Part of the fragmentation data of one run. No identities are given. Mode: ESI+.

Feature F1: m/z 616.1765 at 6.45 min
'136.073': 114
'164.000': 109
'184.072': 107
'188.079': 118
'227.125': 114
'241.144': 126
'253.178': 92
'254.156': 114
'267.081': 93
'294.169': 105
'295.750': 103
'337.097': 217
'337.176': 101
'357.273': 120
'364.246': 93
'376.021': 105
'401.338': 105
'413.196': 120
'435.250': 93
'438.812': 109
'447.238': 97
'525.165': 111
'557.162': 339
'558.169': 265
'581.210': 101
'601.146': 97
'614.190': 93
'616.174': 999

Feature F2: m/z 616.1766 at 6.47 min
'104.052': 108
'168.153': 142
'181.082': 119
'184.074': 179
'203.021': 106
'205.057': 112
'207.255': 104
'221.908': 106
'305.209': 117
'313.263': 125
'342.089': 123
'374.204': 94
'378.172': 108
'391.681': 108
'442.204': 140
'511.274': 102
'520.348': 100
'537.510': 96
'539.794': 144
'548.846': 102
'557.170': 518
'557.224': 119
'557.449': 98
'558.170': 262
'563.227': 98
'614.180': 246
'614.275': 106
'616.177': 999

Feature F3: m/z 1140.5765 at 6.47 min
'95.081': 43
'155.147': 51
'169.980': 50
'237.886': 46
'247.056': 47
'309.013': 52
'334.099': 44
'337.274': 999
'338.276': 235
'415.471': 44
'438.363': 57
'478.097': 46
'478.294': 925
'478.374': 73
'478.390': 52
'479.295': 134
'479.393': 58
'481.336': 44
'520.341': 68
'542.336': 65
'542.378': 51
'543.319': 45
'616.172': 46
'646.288': 59
'663.285': 64
'802.120': 45
'1124.051': 55
'1137.497': 46

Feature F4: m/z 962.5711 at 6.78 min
'198.050': 46
'216.065': 51
'282.273': 66
'313.272': 352
'314.277': 79
'393.234': 51
'436.281': 211
'437.286': 66
'454.291': 999
'455.293': 256
'456.295': 47
'496.340': 98
'497.342': 48
'518.319': 97

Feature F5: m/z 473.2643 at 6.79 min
'120.961': 40
'145.997': 53
'155.010': 53
'164.007': 38
'175.150': 47
'176.994': 69
'195.001': 97
'250.719': 76
'281.225': 36
'282.086': 36
'306.125': 43
'313.274': 67
'317.140': 39
'333.168': 50
'335.262': 74
'353.253': 43
'376.930': 53
'387.156': 52
'401.273': 45
'410.343': 43
'413.308': 43
'415.217': 173
'422.239': 36
'426.284': 57
'433.233': 999
'434.232': 70
'434.279': 43
'471.399': 60

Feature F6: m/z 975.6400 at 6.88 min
'56.953': 42
'57.043': 43
'104.103': 47
'105.111': 50
'184.071': 184
'199.106': 43
'353.297': 64
'454.299': 40
'463.056': 37
'478.334': 56
'496.238': 40
'496.341': 999
'496.406': 135
'497.345': 248
'498.347': 134
'499.345': 65
'504.321': 36
'518.322': 218
'518.420': 38
'519.327': 50
'520.330': 36
'522.351': 149
'544.337': 88
'545.400': 36
'661.208': 38
'863.028': 37
'915.033': 40
'955.616': 43

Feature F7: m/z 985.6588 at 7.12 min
'104.108': 71
'159.081': 81
'184.074': 97
'248.979': 78
'371.226': 65
'446.171': 71
'464.320': 138
'479.080': 79
'482.335': 63
'486.304': 66
'487.290': 64
'490.325': 86
'494.349': 73
'496.334': 66
'508.383': 115
'510.351': 93
'511.360': 99
'518.321': 130
'519.330': 100
'522.354': 999
'523.360': 439
'524.367': 130
'532.336': 209
'532.402': 88
'533.343': 102
'645.124': 67
'656.356': 61
'943.446': 70

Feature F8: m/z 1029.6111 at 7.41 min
'106.049': 128
'115.959': 138
'269.990': 115
'308.363': 124
'447.301': 121
'454.752': 145
'461.263': 311
'463.257': 111
'469.904': 128
'481.200': 115
'482.324': 411
'487.270': 121
'504.304': 999
'504.401': 119
'505.305': 486
'506.313': 119
'524.364': 128
'526.317': 107
'546.354': 324
'547.142': 130
'547.347': 243
'548.294': 522
'548.370': 334
'548.413': 109
'549.302': 528
'570.266': 158
'940.468': 109
'1029.606': 107

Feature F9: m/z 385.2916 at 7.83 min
'107.048': 36
'116.092': 75
'145.108': 56
'157.077': 43
'173.020': 43
'176.785': 29
'181.982': 58
'203.080': 56
'209.066': 41
'211.210': 43
'219.059': 36
'219.209': 40
'241.152': 52
'271.088': 25
'279.130': 46
'285.942': 49
'296.304': 21
'324.327': 166
'325.105': 40
'325.325': 73
'326.321': 32
'327.277': 38
'327.363': 29
'335.142': 54
'383.107': 34
'383.271': 35
'383.317': 30
'385.291': 999

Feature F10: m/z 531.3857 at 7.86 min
'104.118': 90
'132.116': 85
'136.082': 82
'143.018': 121
'149.142': 80
'179.974': 76
'186.119': 68
'189.163': 67
'195.014': 82
'219.059': 72
'219.139': 75
'228.981': 64
'247.072': 70
'251.223': 82
'313.287': 68
'317.211': 70
'334.248': 72
'341.303': 79
'341.339': 93
'345.239': 72
'347.174': 67
'355.216': 64
'365.180': 67
'443.274': 64
'449.347': 75
'471.319': 85
'528.706': 86
'531.385': 999

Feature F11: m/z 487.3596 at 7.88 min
'93.070': 65
'124.085': 70
'152.998': 53
'164.982': 72
'169.046': 62
'176.994': 61
'177.036': 68
'177.084': 62
'186.073': 80
'205.014': 62
'241.150': 72
'254.137': 58
'264.990': 80
'273.118': 63
'287.154': 80
'293.148': 69
'298.241': 75
'303.083': 62
'304.983': 58
'314.975': 65
'319.201': 56
'341.321': 75
'350.251': 68
'376.248': 70
'445.263': 65
'448.303': 72
'468.307': 75
'487.359': 999

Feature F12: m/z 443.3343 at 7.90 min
'95.044': 102
'95.085': 124
'121.064': 93
'121.107': 90
'124.050': 90
'131.086': 102
'136.071': 102
'148.965': 103
'164.143': 93
'165.051': 90
'177.103': 81
'181.125': 117
'182.129': 81
'194.116': 87
'203.015': 110
'204.047': 78
'231.951': 78
'240.265': 112
'315.158': 90
'315.292': 80
'319.215': 76
'357.160': 102
'389.312': 115
'396.032': 76
'400.200': 109
'441.239': 76
'441.380': 93
'443.335': 999

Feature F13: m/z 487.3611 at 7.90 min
'109.102': 94
'160.995': 64
'164.933': 73
'173.924': 68
'186.081': 56
'189.002': 55
'191.071': 78
'192.020': 103
'205.190': 57
'217.066': 77
'220.087': 64
'233.133': 85
'255.142': 55
'267.201': 61
'337.092': 74
'344.217': 87
'353.204': 60
'385.169': 60
'387.204': 78
'390.713': 63
'392.078': 72
'415.183': 80
'445.265': 53
'447.238': 72
'469.340': 89
'484.323': 80
'485.391': 57
'487.361': 999

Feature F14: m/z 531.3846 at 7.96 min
'89.004': 251
'104.105': 148
'117.099': 118
'133.032': 139
'133.085': 134
'137.103': 115
'164.931': 113
'182.976': 155
'190.160': 146
'195.007': 134
'217.084': 146
'227.129': 110
'236.172': 134
'238.147': 127
'264.159': 118
'280.081': 122
'290.208': 136
'292.236': 214
'321.296': 132
'331.213': 110
'345.125': 136
'358.247': 110
'385.201': 136
'417.312': 110
'455.283': 125
'477.180': 113
'524.055': 120
'531.387': 999

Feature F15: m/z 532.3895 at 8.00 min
'62.968': 276
'82.108': 261
'108.086': 773
'115.074': 351
'143.017': 999
'161.078': 296
'175.131': 462
'179.034': 512
'210.112': 331
'219.054': 366
'287.205': 386
'290.919': 331
'309.992': 306
'311.983': 261
'319.240': 346
'322.159': 271
'329.212': 537
'331.217': 271
'347.229': 261
'369.340': 251
'411.283': 356
'450.258': 251
'478.218': 256
'479.280': 276
'489.240': 286
'493.152': 246
'497.226': 286
'532.396': 427

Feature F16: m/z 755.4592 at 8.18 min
'125.108': 55
'133.094': 65
'136.085': 55
'140.070': 59
'169.025': 49
'184.074': 61
'243.288': 49
'347.108': 47
'347.222': 46
'349.222': 53
'359.252': 59
'361.150': 50
'362.174': 62
'393.390': 50
'396.250': 57
'421.210': 177
'430.247': 47
'431.251': 67
'432.261': 65
'453.237': 999
'453.310': 54
'454.242': 265
'455.245': 164
'456.252': 60
'489.346': 63
'537.399': 52
'631.354': 48
'753.374': 47

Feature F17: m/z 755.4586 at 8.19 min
'103.955': 61
'145.099': 59
'202.885': 74
'223.192': 65
'242.300': 66
'248.080': 59
'270.134': 57
'297.133': 57
'318.878': 59
'333.278': 61
'345.121': 63
'361.142': 57
'421.255': 74
'427.324': 61
'431.247': 78
'431.320': 61
'451.262': 62
'453.235': 999
'453.304': 61
'454.235': 252
'455.248': 115
'457.308': 64
'467.322': 67
'489.389': 74
'537.401': 59
'542.406': 62
'573.134': 62
'725.371': 64

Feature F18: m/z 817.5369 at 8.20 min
'72.882': 161
'112.996': 228
'167.175': 127
'169.025': 999
'169.059': 148
'170.032': 136
'184.074': 155
'220.964': 125
'221.230': 263
'252.934': 129
'297.273': 122
'299.299': 164
'335.204': 141
'406.296': 129
'409.269': 662
'410.091': 138
'410.272': 125
'411.289': 231
'411.320': 141
'427.226': 122
'453.238': 305
'454.240': 168
'455.244': 143
'505.165': 134
'537.386': 337
'549.326': 159
'731.363': 129
'814.530': 136

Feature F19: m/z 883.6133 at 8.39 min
'184.077': 37
'309.908': 51
'352.413': 36
'353.335': 39
'367.174': 57
'367.235': 39
'368.997': 45
'369.206': 112
'369.292': 49
'370.206': 76
'371.223': 47
'387.127': 37
'453.232': 60
'460.221': 48
'472.749': 37
'535.280': 52
'537.188': 37
'537.298': 42
'537.394': 999
'537.467': 46
'538.328': 49
'538.398': 510
'538.502': 43
'539.395': 168
'539.453': 55
'540.395': 67
'549.294': 43
'733.657': 38

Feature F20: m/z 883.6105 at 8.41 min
'112.996': 66
'142.027': 69
'218.930': 74
'243.108': 64
'335.991': 71
'341.310': 70
'353.260': 60
'354.404': 76
'365.165': 61
'367.250': 66
'369.206': 82
'369.297': 158
'395.249': 61
'415.803': 65
'435.284': 63
'452.247': 62
'471.410': 72
'477.258': 64
'483.253': 75
'502.533': 88
'534.817': 64
'535.295': 62
'537.393': 999
'537.476': 89
'537.832': 65
'538.402': 360
'539.394': 83
'630.705': 61

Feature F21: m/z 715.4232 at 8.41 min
'122.930': 124
'187.102': 132
'211.113': 134
'219.080': 136
'241.054': 109
'263.059': 117
'276.113': 124
'309.163': 159
'313.280': 132
'365.891': 117
'367.234': 119
'368.012': 109
'369.208': 999
'369.261': 119
'369.299': 288
'370.219': 305
'371.154': 206
'372.152': 122
'382.171': 122
'385.179': 109
'389.030': 109
'391.190': 340
'393.193': 115
'393.343': 113
'401.215': 134
'421.220': 136
'443.258': 128
'447.247': 115

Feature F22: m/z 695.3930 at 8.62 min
'177.087': 57
'184.074': 57
'244.132': 65
'307.742': 52
'311.085': 72
'324.164': 71
'327.224': 60
'334.183': 50
'335.223': 50
'335.290': 52
'345.140': 55
'365.161': 71
'373.197': 77
'382.295': 51
'384.136': 57
'390.309': 72
'397.124': 55
'414.276': 55
'419.158': 58
'445.319': 54
'551.494': 55
'590.182': 52
'682.207': 51
'691.370': 60
'691.487': 58
'692.463': 58
'692.508': 90
'695.389': 999

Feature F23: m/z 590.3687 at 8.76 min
'87.042': 94
'103.053': 101
'137.061': 93
'141.109': 91
'142.945': 91
'161.099': 96
'216.142': 163
'217.105': 121
'223.136': 113
'224.105': 104
'232.137': 101
'234.151': 155
'241.082': 112
'262.140': 177
'280.158': 229
'294.160': 99
'317.092': 93
'336.159': 94
'337.104': 99
'347.308': 102
'379.213': 96
'418.218': 141
'478.247': 112
'505.358': 110
'530.351': 224
'531.375': 171
'532.329': 105
'590.364': 999

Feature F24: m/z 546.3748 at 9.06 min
'104.109': 120
'125.093': 100
'143.978': 118
'148.924': 120
'153.126': 135
'164.992': 122
'167.144': 122
'184.073': 107
'195.073': 104
'209.110': 104
'215.065': 102
'225.074': 192
'276.163': 109
'297.153': 102
'313.681': 122
'322.122': 109
'390.371': 115
'412.239': 100
'419.312': 122
'434.249': 459
'435.260': 154
'437.223': 100
'461.043': 104
'489.318': 107
'507.240': 111
'543.284': 181
'543.391': 144
'546.375': 999

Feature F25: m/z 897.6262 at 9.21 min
'109.081': 69
'125.063': 99
'200.116': 94
'203.105': 60
'204.129': 64
'256.077': 78
'313.040': 69
'313.272': 59
'370.303': 61
'371.149': 59
'383.221': 463
'383.285': 90
'384.228': 141
'385.206': 71
'439.224': 95
'468.255': 59
'501.290': 73
'530.595': 61
'537.392': 999
'537.739': 65
'538.395': 510
'539.400': 98
'604.523': 59
'634.214': 81
'652.424': 68
'661.448': 59
'672.397': 72
'718.666': 68

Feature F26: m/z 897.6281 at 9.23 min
'133.870': 102
'184.074': 108
'200.122': 108
'217.174': 127
'239.123': 104
'326.088': 102
'329.258': 131
'337.289': 115
'338.904': 108
'383.221': 561
'384.228': 267
'449.983': 108
'454.231': 108
'476.272': 125
'480.263': 111
'484.065': 100
'487.241': 98
'493.279': 119
'513.248': 106
'519.422': 106
'535.805': 100
'537.388': 999
'538.398': 450
'539.432': 148
'572.513': 98
'700.199': 100
'767.361': 113
'895.518': 96

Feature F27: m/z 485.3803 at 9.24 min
'104.111': 116
'106.949': 97
'111.124': 106
'114.089': 106
'118.129': 152
'119.086': 122
'127.023': 108
'207.097': 124
'213.113': 118
'217.113': 110
'239.086': 99
'246.220': 118
'249.230': 95
'255.228': 104
'282.060': 97
'287.292': 93
'292.953': 116
'295.091': 93
'298.227': 128
'311.144': 91
'341.307': 114
'409.206': 87
'440.320': 87
'440.354': 128
'444.866': 146
'483.387': 130
'483.418': 106
'485.382': 999

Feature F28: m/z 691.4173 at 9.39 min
'116.085': 178
'117.092': 178
'132.107': 127
'173.075': 123
'184.074': 261
'186.138': 160
'197.124': 132
'201.046': 120
'276.159': 176
'280.121': 178
'315.158': 123
'321.228': 146
'331.198': 127
'337.159': 134
'354.273': 160
'365.243': 139
'381.297': 222
'385.226': 132
'448.289': 134
'518.232': 134
'519.368': 120
'544.156': 136
'563.377': 150
'628.400': 136
'633.408': 123
'666.472': 120
'689.444': 201
'691.419': 999

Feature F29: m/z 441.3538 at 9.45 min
'82.071': 93
'97.954': 70
'121.103': 87
'156.104': 106
'162.905': 77
'165.130': 88
'182.949': 80
'184.884': 82
'213.003': 77
'222.112': 75
'251.907': 78
'266.276': 92
'284.254': 78
'294.312': 92
'298.257': 118
'303.138': 90
'328.197': 93
'329.197': 88
'336.180': 121
'347.255': 88
'357.712': 96
'384.264': 80
'387.399': 92
'408.293': 80
'438.497': 72
'439.269': 75
'439.357': 85
'441.354': 999

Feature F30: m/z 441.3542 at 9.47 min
'99.062': 89
'100.957': 122
'109.063': 89
'112.996': 130
'127.070': 89
'140.070': 91
'142.954': 96
'147.093': 123
'172.219': 81
'183.062': 165
'193.165': 82
'200.024': 96
'235.125': 91
'243.194': 81
'251.123': 98
'268.099': 93
'270.222': 98
'277.174': 82
'288.810': 91
'293.927': 105
'297.273': 94
'320.174': 101
'352.319': 89
'379.355': 84
'381.316': 122
'399.230': 89
'399.818': 94
'441.356': 999

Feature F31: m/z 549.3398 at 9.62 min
'111.117': 157
'123.120': 164
'137.064': 175
'165.059': 162
'169.077': 162
'182.895': 149
'183.066': 575
'185.080': 226
'189.027': 157
'194.083': 170
'233.197': 247
'248.124': 159
'256.096': 159
'265.068': 154
'277.035': 151
'315.190': 164
'377.190': 265
'406.208': 157
'431.353': 159
'434.247': 344
'437.221': 151
'462.278': 164
'487.760': 157
'495.318': 182
'510.483': 167
'546.375': 642
'547.385': 763
'549.344': 999

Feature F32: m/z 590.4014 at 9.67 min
'154.138': 116
'162.064': 104
'177.092': 104
'184.890': 99
'207.111': 121
'210.893': 99
'222.236': 111
'234.145': 116
'241.187': 124
'268.304': 116
'281.133': 104
'300.140': 138
'301.141': 148
'309.309': 107
'310.208': 119
'312.299': 133
'315.867': 102
'418.230': 118
'459.382': 102
'478.276': 218
'479.263': 186
'518.295': 116
'534.329': 101
'545.381': 101
'546.180': 136
'557.487': 155
'588.545': 133
'590.401': 999

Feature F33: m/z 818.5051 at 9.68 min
'111.117': 140
'117.075': 143
'118.086': 151
'164.099': 137
'184.073': 321
'291.122': 148
'295.111': 187
'319.108': 170
'332.189': 165
'347.199': 151
'349.277': 195
'376.194': 140
'383.115': 184
'390.194': 148
'393.192': 181
'414.296': 154
'446.250': 140
'466.991': 184
'469.344': 154
'473.232': 170
'534.228': 148
'617.421': 173
'618.063': 162
'680.094': 178
'728.022': 151
'736.397': 167
'759.496': 211
'818.499': 999

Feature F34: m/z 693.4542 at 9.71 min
'97.102': 32
'107.087': 31
'126.104': 32
'171.103': 34
'189.111': 33
'200.120': 33
'211.093': 195
'227.127': 58
'229.135': 35
'249.116': 37
'303.236': 33
'308.213': 34
'321.129': 41
'329.249': 35
'337.143': 33
'373.766': 34
'399.223': 42
'437.212': 113
'437.256': 36
'505.348': 177
'506.354': 104
'561.377': 32
'576.380': 38
'608.371': 32
'643.434': 32
'690.446': 41
'691.442': 88
'693.454': 999

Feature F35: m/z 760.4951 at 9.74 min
'138.940': 148
'184.074': 537
'236.961': 129
'243.092': 126
'305.108': 146
'323.127': 129
'334.160': 122
'351.249': 131
'383.022': 120
'387.091': 131
'414.308': 129
'417.328': 137
'493.364': 140
'547.333': 124
'588.342': 150
'590.334': 131
'621.290': 129
'630.046': 122
'698.454': 279
'700.465': 153
'701.488': 172
'712.658': 124
'757.512': 356
'758.029': 244
'758.489': 203
'758.499': 260
'758.768': 142
'760.492': 999

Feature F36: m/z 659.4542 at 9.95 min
'148.108': 170
'189.122': 162
'246.150': 192
'271.131': 149
'274.150': 270
'292.156': 145
'335.192': 143
'357.235': 143
'369.986': 153
'381.265': 162
'383.154': 141
'388.081': 168
'465.330': 377
'466.248': 141
'470.300': 145
'489.394': 138
'493.267': 138
'494.234': 158
'495.263': 313
'515.399': 158
'545.266': 141
'551.329': 620
'598.401': 207
'599.439': 256
'600.436': 198
'607.387': 639
'656.488': 211
'659.462': 999

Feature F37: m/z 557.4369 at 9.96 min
'93.070': 150
'101.035': 91
'124.090': 97
'163.075': 101
'166.098': 110
'167.051': 94
'173.083': 103
'181.098': 104
'205.180': 135
'211.069': 91
'223.183': 97
'236.120': 92
'249.164': 133
'256.812': 97
'271.184': 101
'276.116': 103
'279.206': 118
'299.051': 123
'318.193': 115
'343.226': 97
'386.235': 108
'388.235': 133
'413.267': 169
'418.340': 101
'443.291': 133
'446.545': 123
'555.415': 200
'557.438': 999

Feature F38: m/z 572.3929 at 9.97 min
'97.067': 100
'109.065': 76
'132.034': 83
'193.121': 143
'213.122': 80
'220.129': 80
'248.130': 137
'250.141': 78
'252.937': 78
'266.136': 205
'288.115': 76
'295.159': 103
'348.145': 87
'361.743': 72
'370.177': 84
'400.243': 163
'400.292': 78
'405.351': 80
'460.266': 351
'461.275': 155
'485.322': 92
'512.368': 184
'514.373': 82
'528.446': 72
'569.426': 159
'570.302': 99
'570.435': 100
'572.392': 999

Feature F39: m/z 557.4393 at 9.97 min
'95.091': 151
'105.902': 101
'133.069': 145
'149.097': 127
'167.039': 106
'167.075': 108
'193.049': 114
'195.082': 138
'215.123': 186
'223.171': 110
'254.135': 108
'271.189': 108
'282.953': 104
'284.811': 108
'315.268': 104
'329.309': 157
'333.108': 102
'370.242': 160
'388.248': 155
'446.253': 116
'498.359': 110
'499.355': 110
'536.929': 104
'536.980': 101
'542.267': 114
'555.341': 129
'555.406': 145
'557.439': 999

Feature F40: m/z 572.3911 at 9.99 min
'155.102': 108
'175.113': 110
'179.127': 94
'184.893': 102
'193.119': 134
'220.130': 122
'230.115': 140
'231.128': 95
'241.074': 122
'248.130': 199
'266.137': 298
'269.018': 102
'309.149': 94
'316.161': 97
'329.800': 97
'348.136': 129
'361.195': 102
'400.241': 180
'400.315': 94
'411.920': 105
'435.341': 97
'458.303': 94
'460.267': 167
'461.291': 181
'512.365': 391
'513.376': 250
'569.422': 154
'572.391': 999

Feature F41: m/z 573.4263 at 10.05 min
'95.093': 119
'133.087': 119
'135.911': 121
'140.068': 154
'173.152': 123
'177.050': 125
'177.086': 125
'184.885': 121
'195.068': 133
'195.101': 135
'197.082': 148
'219.113': 121
'220.094': 142
'220.135': 142
'221.043': 144
'240.016': 127
'241.076': 173
'242.127': 129
'247.111': 256
'248.089': 131
'285.154': 133
'301.111': 156
'349.175': 121
'443.288': 121
'461.303': 200
'462.307': 137
'465.249': 142
'573.426': 999

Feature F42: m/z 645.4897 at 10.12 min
'79.050': 116
'115.075': 83
'146.908': 80
'149.121': 108
'154.089': 92
'157.122': 88
'177.145': 132
'181.189': 81
'205.108': 91
'223.100': 85
'233.172': 85
'235.136': 81
'262.070': 102
'263.134': 168
'281.134': 168
'289.250': 80
'334.179': 88
'335.212': 78
'359.256': 81
'375.200': 88
'422.988': 92
'454.346': 81
'481.269': 103
'506.439': 80
'596.510': 81
'601.283': 80
'601.541': 80
'645.488': 999

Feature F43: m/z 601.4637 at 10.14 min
'135.113': 45
'171.089': 52
'184.882': 42
'202.098': 42
'205.116': 41
'208.131': 59
'217.113': 47
'221.233': 49
'251.091': 42
'265.168': 48
'268.298': 43
'285.097': 42
'289.132': 58
'291.201': 52
'321.204': 44
'333.198': 49
'423.258': 45
'439.374': 47
'455.342': 42
'497.577': 57
'509.352': 54
'528.359': 54
'531.714': 48
'558.410': 44
'599.237': 50
'599.315': 48
'599.440': 49
'601.466': 999

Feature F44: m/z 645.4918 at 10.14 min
'87.051': 105
'124.052': 103
'133.112': 116
'181.128': 120
'190.898': 94
'202.905': 95
'223.100': 100
'224.012': 112
'237.151': 102
'242.296': 99
'263.126': 86
'282.147': 86
'304.820': 110
'313.266': 84
'329.244': 99
'332.187': 105
'347.222': 92
'363.245': 84
'411.251': 87
'419.357': 97
'444.246': 84
'506.234': 87
'524.350': 86
'587.389': 91
'589.410': 87
'618.410': 91
'629.099': 92
'645.490': 999

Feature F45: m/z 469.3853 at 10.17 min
'124.083': 65
'169.023': 55
'191.002': 77
'191.885': 58
'192.037': 84
'203.191': 54
'238.107': 49
'240.252': 58
'265.100': 65
'275.991': 63
'289.250': 54
'321.225': 71
'327.217': 55
'330.121': 46
'335.197': 77
'355.172': 59
'355.921': 62
'367.227': 62
'407.378': 55
'409.230': 54
'411.235': 55
'412.720': 50
'425.408': 45
'426.351': 63
'433.390': 51
'442.413': 56
'467.339': 48
'469.387': 999

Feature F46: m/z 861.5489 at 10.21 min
'267.119': 129
'378.186': 69
'415.172': 999
'416.179': 234
'433.166': 107
'471.235': 813
'472.241': 280
'527.297': 808
'528.303': 162
'529.306': 85
'563.227': 148
'565.255': 74
'581.237': 412
'582.235': 118
'585.370': 76
'619.299': 177
'631.277': 71
'637.301': 213
'638.288': 84
'675.355': 150
'676.358': 84
'693.367': 214
'731.416': 129
'732.415': 156
'732.461': 73
'749.421': 76
'859.505': 74
'861.555': 266

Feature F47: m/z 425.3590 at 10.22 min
'90.061': 21
'113.000': 57
'155.087': 46
'207.174': 45
'219.238': 44
'234.059': 35
'235.091': 25
'253.262': 33
'254.016': 40
'259.927': 34
'287.130': 45
'312.101': 41
'322.354': 30
'324.326': 33
'334.898': 31
'336.329': 52
'361.160': 23
'381.249': 35
'383.263': 49
'383.337': 26
'389.793': 34
'396.086': 28
'403.407': 33
'408.332': 33
'416.937': 27
'418.144': 21
'423.293': 59
'425.358': 999

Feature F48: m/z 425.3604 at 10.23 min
'107.085': 28
'108.089': 25
'118.941': 18
'119.086': 19
'121.103': 18
'123.120': 17
'169.975': 18
'185.068': 24
'190.901': 18
'191.159': 16
'225.022': 21
'234.017': 20
'247.163': 20
'248.249': 16
'287.943': 23
'296.345': 20
'310.142': 20
'323.138': 20
'328.037': 19
'329.241': 23
'338.883': 17
'377.234': 17
'378.376': 19
'385.186': 17
'388.728': 18
'406.416': 22
'408.177': 18
'425.361': 999

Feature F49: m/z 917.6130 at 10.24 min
'415.174': 810
'416.179': 211
'471.235': 632
'471.310': 106
'472.242': 299
'496.748': 95
'527.300': 999
'528.306': 252
'563.227': 257
'564.230': 177
'581.237': 713
'582.236': 284
'585.262': 97
'619.294': 169
'620.295': 102
'637.302': 536
'638.304': 212
'639.422': 125
'675.350': 184
'676.353': 165
'693.360': 522
'694.370': 127
'731.413': 336
'732.418': 174
'733.407': 111
'748.406': 94
'749.429': 261
'843.530': 186

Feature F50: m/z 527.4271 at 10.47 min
'82.941': 62
'91.056': 67
'177.100': 71
'184.075': 74
'184.884': 91
'185.136': 72
'185.892': 62
'191.146': 62
'209.188': 68
'221.139': 66
'229.066': 68
'233.000': 62
'235.025': 88
'237.188': 67
'247.167': 84
'301.132': 66
'338.394': 76
'362.035': 63
'363.288': 72
'370.327': 76
'371.326': 72
'417.256': 75
'436.031': 84
'485.428': 66
'498.860': 75
'509.402': 64
'525.372': 64
'527.429': 999

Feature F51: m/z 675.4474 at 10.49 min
'87.043': 153
'89.062': 181
'117.096': 200
'157.124': 161
'165.051': 175
'175.130': 159
'177.127': 170
'206.138': 161
'215.156': 167
'235.160': 172
'301.136': 181
'307.112': 161
'331.245': 172
'342.771': 222
'429.286': 167
'436.323': 186
'515.080': 178
'526.393': 148
'533.381': 148
'543.311': 156
'571.168': 153
'615.524': 153
'615.593': 148
'630.523': 156
'636.050': 148
'673.471': 233
'673.526': 307
'675.454': 999

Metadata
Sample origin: Mus musculus
MS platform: maXis
Preparation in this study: Tissue and swab extracts in ethanol-water (9:1) or methanol-water (1:1) with sulfa drug internal standards; reverse phase C18 LC-MS, ESI positive, maXis impact HD QTOF.
Sample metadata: method: extraction ethanol-water (9:1); C18 positive ESI; sex: female; genotype: specific pathogen free; health: healthy; extract: ethanol-water (9:1)
Title: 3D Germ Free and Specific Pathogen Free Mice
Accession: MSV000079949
